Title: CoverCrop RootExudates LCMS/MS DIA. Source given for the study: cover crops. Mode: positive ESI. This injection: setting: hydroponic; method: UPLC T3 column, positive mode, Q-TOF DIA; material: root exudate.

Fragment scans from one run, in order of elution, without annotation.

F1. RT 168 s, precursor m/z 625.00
m/z	77.039	83.085	84.082	84.960	96.046	100.113	108.046	112.112	120.081	130.085	138.055	144.080	194.084	201.048	214.145	217.104	228.160	240.161	244.156	258.170	261.131	261.295	262.135	273.095	275.049	275.110	277.097	279.095
Intensity	25	38	28	48	26	36	43	176	24	41	69	27	34	63	34	41	26	37	31	45	999	30	123	80	102	164	30	52

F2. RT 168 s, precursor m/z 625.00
m/z	83.086	84.081	84.960	91.055	100.112	108.045	112.112	130.086	138.056	144.082	194.084	201.048	214.145	217.105	240.160	244.155	258.169	261.132	261.295	262.136	263.137	273.095	275.049	275.111	276.116	277.098	279.094	352.185
Intensity	30	32	51	23	32	42	164	41	68	29	23	49	37	43	31	26	36	999	30	127	25	93	84	202	23	26	50	24

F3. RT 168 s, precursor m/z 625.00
m/z	83.086	84.081	84.960	91.055	96.046	100.112	108.045	112.112	130.086	138.055	144.081	201.047	214.144	217.104	240.159	244.153	258.171	261.131	261.295	262.135	263.138	273.095	275.050	275.110	276.114	277.097	279.095	596.256
Intensity	33	31	49	31	27	34	35	147	46	54	28	52	31	48	33	26	37	999	31	121	21	108	53	254	26	30	52	32

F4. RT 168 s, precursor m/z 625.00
m/z	83.086	84.082	84.960	91.055	100.113	108.045	112.112	130.087	138.055	144.081	201.047	214.145	217.104	240.160	244.153	258.171	261.131	261.295	262.135	263.138	273.095	275.048	275.111	276.114	277.096	279.093	578.244	596.256
Intensity	26	31	42	27	35	42	126	36	44	25	42	33	55	24	23	32	999	33	117	23	115	30	306	32	28	38	27	27

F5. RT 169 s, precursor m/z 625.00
m/z	83.086	84.082	84.960	100.113	108.045	112.112	130.086	138.055	201.047	214.144	217.104	240.161	258.171	261.132	261.295	262.136	273.095	275.111	276.114	277.096	279.096	578.246	596.253
Intensity	23	34	43	33	31	107	35	30	39	31	49	25	29	999	35	117	105	306	33	21	46	27	26

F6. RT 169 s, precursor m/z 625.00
m/z	83.086	84.081	84.960	100.112	108.045	112.112	130.085	138.056	144.080	144.101	201.047	214.144	217.105	240.159	258.169	261.131	261.295	262.135	263.138	273.095	275.111	276.114	277.097	279.094	348.203	578.245	596.255
Intensity	24	44	36	28	35	108	26	29	22	27	37	31	47	24	26	999	33	121	20	90	225	21	24	34	24	29	32

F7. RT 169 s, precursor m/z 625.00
m/z	83.086	84.081	84.960	91.055	100.112	108.044	112.112	130.087	144.101	201.047	214.144	217.105	240.161	258.171	261.131	261.295	262.135	273.095	275.111	277.099	279.095	288.145	348.202	578.245	596.256
Intensity	23	50	39	21	24	25	105	25	26	30	31	30	24	22	999	35	122	71	137	24	34	24	29	32	33

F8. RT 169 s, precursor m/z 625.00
m/z	84.081	84.960	91.055	100.113	108.045	112.112	130.087	144.103	201.046	214.143	258.170	261.132	261.296	262.135	263.137	273.095	275.111	277.097	279.094	288.145	348.201	578.245	596.256
Intensity	50	35	26	24	26	102	24	29	25	33	21	999	34	118	22	50	69	25	31	23	34	34	36

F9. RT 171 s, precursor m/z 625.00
m/z	83.086	84.960	96.045	100.113	112.113	138.056	144.081	201.048	214.144	261.132	261.295	262.135	273.095	277.097	279.095	334.178	388.197
Intensity	23	32	22	27	109	22	51	27	35	999	35	113	52	25	35	23	22

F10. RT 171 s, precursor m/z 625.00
m/z	77.039	83.086	84.960	91.055	96.045	100.112	108.045	112.112	114.092	115.054	126.055	133.077	138.055	144.081	201.047	204.981	214.144	215.053	244.155	261.131	261.295	262.135	273.095	279.094	281.147	334.176	388.197	393.248
Intensity	28	36	50	30	38	33	34	187	36	30	27	38	42	70	53	28	58	36	32	999	29	119	90	60	36	43	40	31

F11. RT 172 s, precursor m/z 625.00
m/z	69.044	79.055	83.086	84.960	91.055	96.045	100.112	102.055	108.045	112.112	114.091	115.055	133.075	138.055	144.081	149.024	201.045	204.980	214.144	244.155	261.131	262.134	273.095	279.094	281.148	334.176	388.196	393.246
Intensity	71	54	78	121	73	90	64	54	101	406	69	62	78	85	102	59	98	54	117	58	999	112	166	113	98	90	99	66

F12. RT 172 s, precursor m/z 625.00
m/z	69.045	77.039	83.086	84.960	91.054	96.045	100.112	102.054	108.044	112.112	114.092	126.056	133.076	138.056	144.081	149.024	201.047	204.981	214.143	244.155	261.131	262.135	273.095	279.094	281.148	334.177	388.197	393.246
Intensity	188	149	220	289	142	243	134	125	243	895	160	133	243	227	189	135	275	139	213	137	999	135	286	313	231	255	199	149

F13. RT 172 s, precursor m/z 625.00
m/z	69.045	77.039	83.086	84.960	91.055	96.044	100.113	102.056	108.045	112.112	114.092	123.081	126.056	133.076	138.056	149.025	201.047	204.980	214.143	261.131	273.094	279.093	281.148	323.111	334.176	388.196	393.246	419.156
Intensity	195	148	230	329	165	225	164	184	305	999	166	153	171	332	272	147	314	143	214	512	305	344	318	167	369	194	184	162

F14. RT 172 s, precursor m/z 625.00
m/z	69.044	77.039	83.086	84.960	91.055	96.045	102.055	108.045	112.112	120.082	123.082	126.054	133.076	138.055	201.047	204.981	214.145	234.087	244.156	261.132	273.095	279.095	281.148	323.110	334.176	388.199	393.247	419.153
Intensity	145	149	211	278	166	253	215	281	999	138	179	142	403	249	299	137	174	142	164	300	221	298	295	163	485	140	196	142

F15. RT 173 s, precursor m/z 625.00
m/z	77.039	83.086	84.960	91.055	96.045	102.055	108.045	112.112	114.092	120.081	126.055	133.076	138.056	149.025	201.046	204.981	220.133	234.088	261.131	262.191	273.095	279.095	281.148	323.112	334.177	335.179	393.248	419.154
Intensity	158	209	292	174	282	248	220	999	172	173	174	547	305	181	281	167	165	209	203	215	296	357	320	166	762	154	261	190

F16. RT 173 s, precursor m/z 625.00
m/z	77.039	83.086	84.960	91.055	96.045	102.055	108.044	112.112	114.092	126.055	133.076	138.055	146.062	160.112	201.047	204.982	220.134	234.088	244.155	262.192	273.095	279.094	281.148	323.111	334.176	335.181	393.247	419.154
Intensity	132	225	265	153	278	189	141	999	197	138	521	303	136	130	291	165	192	218	130	294	220	295	365	143	760	164	249	180

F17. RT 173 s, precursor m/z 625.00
m/z	77.039	83.086	84.960	91.054	96.045	100.113	102.055	112.112	114.092	120.081	126.056	133.076	138.056	146.063	149.024	201.047	204.981	220.134	234.087	262.191	273.094	279.094	281.147	323.110	334.176	335.178	393.247	419.153
Intensity	136	176	235	153	263	153	138	999	220	140	140	508	309	140	163	268	203	138	198	359	233	296	474	157	737	132	261	200

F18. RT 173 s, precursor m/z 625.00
m/z	77.039	83.086	84.960	91.055	96.045	100.112	112.112	114.092	120.082	126.056	133.076	138.056	146.063	149.024	198.150	201.046	204.981	231.122	234.088	262.191	273.095	279.095	281.148	297.254	323.111	334.176	393.247	419.153
Intensity	153	189	275	133	311	130	999	279	150	136	439	274	131	163	112	295	309	124	155	401	249	364	623	118	174	549	268	235

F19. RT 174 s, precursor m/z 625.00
m/z	83.086	84.960	91.055	96.045	100.113	112.112	114.091	126.056	133.076	138.056	146.063	149.023	201.048	204.981	234.087	244.155	262.191	273.095	279.095	281.148	297.255	318.033	319.137	323.112	324.050	334.177	393.248	419.153
Intensity	173	226	145	284	136	999	247	157	261	221	133	143	324	397	115	120	326	263	303	569	128	133	115	240	186	370	272	220

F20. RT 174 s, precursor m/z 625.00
m/z	83.086	84.960	91.054	96.045	100.113	112.112	114.092	121.029	133.076	138.056	146.063	149.023	160.992	193.966	201.047	204.981	244.154	262.192	273.096	279.095	281.148	318.033	319.137	323.111	324.050	334.177	393.247	419.154
Intensity	168	224	145	296	157	999	220	183	187	229	160	184	159	164	271	587	142	280	317	330	490	176	137	326	235	238	327	240

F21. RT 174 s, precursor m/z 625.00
m/z	83.086	84.960	96.044	100.113	112.112	114.092	121.030	126.056	138.055	146.062	149.023	160.991	193.967	201.047	204.981	236.060	244.155	262.192	273.095	279.094	281.148	297.255	318.032	319.136	323.110	324.048	393.246	419.153
Intensity	148	246	279	143	999	171	237	148	217	132	209	209	173	312	731	128	156	165	351	336	370	134	130	146	435	260	357	265

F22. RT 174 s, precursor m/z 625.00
m/z	83.086	84.960	91.054	96.045	100.112	112.112	114.092	121.029	138.056	149.023	152.070	160.992	190.123	193.967	201.047	204.981	244.155	273.095	279.093	281.148	286.166	319.137	323.110	324.049	371.007	393.247	407.190	419.153
Intensity	132	222	124	330	173	999	128	194	241	199	177	187	143	166	342	701	135	423	329	225	132	166	513	199	132	336	124	269

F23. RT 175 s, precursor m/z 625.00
m/z	83.086	84.960	91.055	96.045	100.113	112.112	120.082	121.030	126.056	138.056	146.063	149.024	152.070	158.094	160.992	178.123	190.124	201.048	204.981	244.153	273.095	279.095	281.147	319.135	323.111	393.247	407.191	419.153
Intensity	142	249	140	408	160	999	127	214	162	234	148	210	170	122	169	125	186	330	573	143	517	315	222	191	490	385	122	217

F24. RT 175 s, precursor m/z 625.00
m/z	77.039	83.086	84.960	91.055	96.045	100.112	112.112	121.030	126.055	138.056	146.063	149.024	152.070	158.096	190.123	198.150	201.048	204.982	244.154	273.095	279.094	281.148	286.164	304.136	319.137	323.110	393.248	419.150
Intensity	134	155	270	149	484	136	999	151	165	243	149	175	165	143	189	126	279	357	133	570	335	214	136	125	222	326	409	220

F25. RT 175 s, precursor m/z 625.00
m/z	83.086	84.960	91.055	96.045	100.113	112.112	114.093	126.055	134.096	138.056	146.062	149.025	152.070	158.095	178.123	190.122	201.047	204.982	231.120	244.154	273.095	279.094	281.149	286.167	319.137	323.109	393.248	419.153
Intensity	187	314	176	689	134	999	142	144	133	269	158	171	161	176	155	203	334	198	136	128	524	360	148	136	246	179	407	266

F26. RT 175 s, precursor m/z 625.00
m/z	83.086	84.082	84.960	91.055	96.045	100.113	112.112	115.054	122.097	126.056	134.098	138.056	146.063	149.023	152.069	158.096	178.123	190.124	201.047	231.120	273.094	279.094	281.149	304.138	319.137	393.247	419.152	435.130
Intensity	161	128	321	147	826	157	999	129	138	163	139	238	144	143	220	174	172	223	297	173	419	293	157	138	275	407	258	136

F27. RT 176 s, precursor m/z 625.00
m/z	70.065	83.086	84.960	91.054	96.045	100.113	112.112	120.081	122.096	126.055	138.055	152.071	158.096	178.123	190.123	201.047	231.119	244.155	261.134	273.096	279.094	281.149	304.137	319.136	393.247	407.188	419.152	435.127
Intensity	127	187	337	144	827	144	999	122	145	141	252	245	176	177	211	300	160	142	119	325	254	175	128	269	388	127	209	165

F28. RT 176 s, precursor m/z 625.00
m/z	77.039	83.086	84.960	91.055	96.045	100.113	112.112	114.092	115.054	120.081	122.096	126.054	136.076	138.055	149.024	152.071	158.096	178.123	190.124	201.047	273.095	279.093	281.147	304.137	319.137	393.246	419.153	435.128
Intensity	133	174	347	164	733	135	999	122	126	118	126	135	117	261	116	255	201	126	186	338	244	276	166	145	288	378	192	165

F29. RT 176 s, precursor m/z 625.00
m/z	77.039	83.086	84.960	91.054	96.045	100.113	112.112	114.092	115.054	122.098	126.056	134.096	138.056	152.071	158.096	178.124	190.125	201.048	244.155	273.096	279.094	281.149	286.166	304.138	319.137	345.154	393.247	419.153
Intensity	117	124	323	157	545	125	999	129	131	156	151	125	237	310	221	130	144	294	135	212	299	170	136	157	286	126	395	198

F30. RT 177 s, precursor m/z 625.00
m/z	70.066	77.039	83.086	84.081	84.960	91.055	96.045	106.066	112.112	115.054	120.081	121.089	122.097	126.055	134.097	138.055	140.035	152.070	158.097	201.048	244.155	273.095	279.094	281.147	319.137	345.152	393.247	419.155
Intensity	114	119	153	108	355	157	319	114	999	111	117	115	134	107	128	253	107	310	233	326	108	182	306	197	269	118	336	178

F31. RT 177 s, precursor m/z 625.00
m/z	70.066	77.039	83.086	84.960	91.054	96.045	100.113	106.067	112.113	115.055	126.056	134.097	136.077	138.057	140.035	152.070	158.096	201.047	244.155	273.095	279.094	281.148	286.166	304.138	319.135	345.153	393.248	419.154
Intensity	124	135	136	351	159	274	121	120	999	124	127	134	119	292	143	263	202	309	120	181	306	235	130	153	268	172	340	184

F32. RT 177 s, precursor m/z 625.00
m/z	70.065	77.039	79.054	83.085	84.960	91.055	96.044	106.066	112.112	114.092	115.054	136.076	138.056	140.035	152.070	158.097	201.047	213.066	273.095	279.093	281.147	286.167	294.180	304.139	319.137	345.151	393.248	419.153
Intensity	120	147	127	132	355	190	150	140	999	155	134	120	304	129	266	173	317	126	152	297	213	122	120	166	323	139	341	186

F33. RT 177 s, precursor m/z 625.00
m/z	70.066	77.039	79.055	83.086	84.960	91.055	100.113	105.034	106.065	112.112	114.092	126.055	134.096	138.055	152.069	201.047	213.066	244.156	261.132	273.095	279.094	281.148	294.178	304.139	319.137	345.154	393.248	419.153
Intensity	133	140	123	157	357	175	126	119	139	999	163	141	147	299	243	331	131	120	118	146	350	270	123	180	356	150	332	210

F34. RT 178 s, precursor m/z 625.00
m/z	70.065	77.039	83.086	84.081	84.960	91.054	96.045	100.113	106.066	112.112	114.092	115.055	120.080	126.057	134.097	138.055	152.069	201.047	244.157	273.095	279.094	281.147	304.140	305.156	319.138	345.153	393.247	419.152
Intensity	140	172	153	116	341	167	133	131	135	999	158	119	118	156	139	331	251	314	132	154	351	279	225	141	405	133	297	265

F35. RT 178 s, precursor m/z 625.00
m/z	70.065	77.039	83.085	84.960	91.054	105.034	106.065	112.112	114.091	115.055	126.056	134.096	138.056	152.068	195.056	201.047	244.154	261.131	273.095	279.094	281.147	304.138	305.157	319.137	345.151	366.200	393.247	419.153
Intensity	119	160	115	344	190	116	123	999	112	136	120	135	273	143	142	277	125	111	117	308	229	205	106	343	128	117	277	309

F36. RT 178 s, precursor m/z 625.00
m/z	70.066	77.039	83.085	84.960	91.056	105.034	106.066	112.112	120.081	126.056	134.096	138.056	146.063	152.071	195.057	201.048	244.154	261.130	273.095	279.094	281.148	304.137	305.157	319.136	345.153	366.200	393.247	419.153
Intensity	144	164	116	351	185	131	121	999	114	119	115	335	113	196	170	309	124	125	156	356	281	207	143	389	151	165	288	283

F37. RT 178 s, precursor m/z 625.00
m/z	77.039	83.086	84.960	91.055	105.035	106.066	112.112	114.092	120.081	127.041	134.097	138.056	152.069	156.138	201.048	214.145	220.134	244.154	261.133	279.094	281.147	304.138	305.156	319.137	345.152	366.201	393.247	419.154
Intensity	148	141	340	166	134	125	999	148	121	117	115	324	202	117	293	118	117	129	125	318	326	225	188	454	174	244	273	228

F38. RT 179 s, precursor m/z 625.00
m/z	77.040	79.055	83.086	84.960	91.054	95.024	105.033	106.067	112.112	114.092	120.081	134.097	138.055	146.064	152.069	167.084	201.047	244.155	279.094	281.148	304.138	305.156	319.137	345.153	366.200	393.248	419.152	467.208
Intensity	161	123	129	321	173	134	126	157	999	232	137	117	374	129	178	135	297	128	341	474	270	234	477	198	300	286	152	116

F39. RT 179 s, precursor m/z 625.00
m/z	77.038	79.055	83.086	84.960	91.055	94.066	95.024	100.113	106.066	112.112	114.092	120.082	126.057	138.055	152.068	167.084	201.047	244.156	279.094	281.148	304.137	305.157	319.137	345.153	366.200	393.247	419.155	467.210
Intensity	155	136	148	385	195	127	146	127	163	999	258	127	124	413	171	145	275	122	340	644	292	259	539	223	293	285	135	125

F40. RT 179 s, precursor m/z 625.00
m/z	70.065	77.039	79.054	83.086	84.960	91.055	95.024	106.066	112.112	114.091	120.082	128.067	138.055	152.067	167.085	201.048	214.144	244.154	261.132	279.094	281.148	304.139	305.157	319.138	345.152	366.201	393.248	467.211
Intensity	141	180	167	157	320	202	167	220	999	275	155	155	536	195	140	343	146	140	175	363	795	301	293	617	293	279	303	209

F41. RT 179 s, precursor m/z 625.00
m/z	77.039	79.054	83.086	84.960	91.054	106.066	112.112	114.093	120.081	127.041	136.076	138.055	146.062	152.071	188.093	201.048	244.154	257.102	261.131	279.093	281.148	304.138	305.156	319.137	345.152	366.200	393.247	467.209
Intensity	202	148	134	370	204	200	999	265	139	134	157	526	162	137	143	358	166	140	175	345	772	345	348	675	322	261	277	188

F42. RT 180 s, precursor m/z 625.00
m/z	70.065	77.039	79.055	83.086	84.960	91.055	106.066	112.112	114.092	138.055	146.063	152.070	174.150	188.094	201.047	244.154	257.101	261.131	279.095	281.148	304.138	305.156	319.137	345.152	366.200	393.248	455.115	467.207
Intensity	152	179	175	145	339	219	290	999	218	469	166	153	146	163	346	138	178	176	394	576	458	443	720	280	287	292	138	197

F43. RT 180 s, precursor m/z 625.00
m/z	77.039	79.055	83.086	84.960	91.055	106.066	112.112	114.091	124.077	136.076	138.056	146.063	156.139	174.149	188.093	201.047	244.155	257.099	261.131	279.094	281.148	304.138	305.155	319.137	333.116	345.152	366.199	393.246
Intensity	209	175	152	345	218	298	999	171	134	138	374	151	143	134	136	376	141	259	242	402	330	579	497	757	140	241	199	337

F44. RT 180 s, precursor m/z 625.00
m/z	77.039	79.054	84.960	91.055	106.066	112.112	114.092	136.076	138.056	146.063	147.056	152.069	156.139	174.149	188.093	201.047	257.099	261.131	279.093	281.149	304.137	305.156	319.136	345.154	366.200	393.248	419.153	455.118
Intensity	192	182	350	226	308	999	139	140	307	164	144	140	179	148	130	322	233	216	313	198	739	616	884	236	144	318	145	140

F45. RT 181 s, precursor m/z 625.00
m/z	77.039	79.054	83.086	84.960	91.055	100.113	106.065	112.112	138.055	146.063	147.055	156.139	174.149	201.048	220.136	244.157	257.100	261.132	279.094	281.151	304.138	305.157	319.137	320.142	345.152	393.247	429.209	455.118
Intensity	202	163	129	299	186	128	254	948	282	165	140	243	221	340	125	137	214	253	324	135	817	714	999	134	184	334	124	130

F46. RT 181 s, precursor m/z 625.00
m/z	70.065	77.039	79.055	84.082	84.960	91.055	93.070	95.086	100.113	106.066	108.081	112.113	138.056	147.056	156.139	174.149	188.095	201.047	261.132	279.093	304.137	305.157	306.160	319.137	320.142	345.152	393.248	455.116
Intensity	127	160	168	138	309	190	148	128	144	185	129	885	286	167	312	275	130	307	271	306	598	854	135	999	134	176	374	133

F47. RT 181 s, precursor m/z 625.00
m/z	70.065	77.039	79.055	84.082	84.960	91.055	93.069	95.086	100.112	105.034	106.066	112.112	127.040	136.077	138.056	147.055	156.138	174.149	188.094	201.047	261.131	279.093	304.138	305.157	306.160	319.137	345.153	393.247
Intensity	122	135	138	107	299	186	108	107	117	113	135	753	118	110	277	117	279	250	108	302	208	288	348	908	109	999	138	371

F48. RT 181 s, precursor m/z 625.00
m/z	70.066	77.039	79.055	83.086	84.081	84.960	91.055	100.112	105.034	112.112	120.082	127.040	138.056	146.063	156.138	174.149	188.093	201.047	261.132	279.094	304.138	305.158	306.162	319.137	320.141	345.154	393.247	455.116
Intensity	96	147	110	117	94	250	140	105	104	634	94	102	252	113	203	195	138	221	208	266	145	999	135	922	128	104	380	94

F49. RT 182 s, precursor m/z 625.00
m/z	77.039	79.054	83.086	84.081	84.960	91.055	100.113	104.050	105.034	112.086	112.112	120.082	138.055	146.062	152.070	156.139	174.149	188.095	201.048	261.130	279.094	305.157	306.162	319.137	320.140	345.150	393.246	429.208
Intensity	107	75	78	82	191	96	101	76	85	73	522	81	222	88	84	135	115	92	170	130	184	999	133	801	105	76	293	76

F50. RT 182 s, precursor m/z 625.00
m/z	70.065	77.039	83.086	84.081	84.960	91.055	100.113	105.035	106.066	112.112	124.078	134.097	138.056	146.063	188.095	201.047	242.175	249.160	261.131	279.094	305.158	306.162	319.137	320.140	333.119	393.247	429.210	455.118
Intensity	56	80	67	58	151	77	87	64	56	398	61	54	195	81	69	146	63	57	113	139	999	148	639	73	59	225	56	73

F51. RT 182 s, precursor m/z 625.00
m/z	70.065	77.039	79.054	83.086	84.082	84.960	91.055	100.113	105.034	106.066	112.112	138.056	146.063	152.071	188.094	201.047	244.155	249.159	261.132	279.094	305.157	306.162	319.137	320.139	345.153	393.247	429.210	455.118
Intensity	55	73	44	57	55	121	61	87	69	64	330	188	73	46	43	118	44	47	91	149	999	137	506	56	43	197	65	49
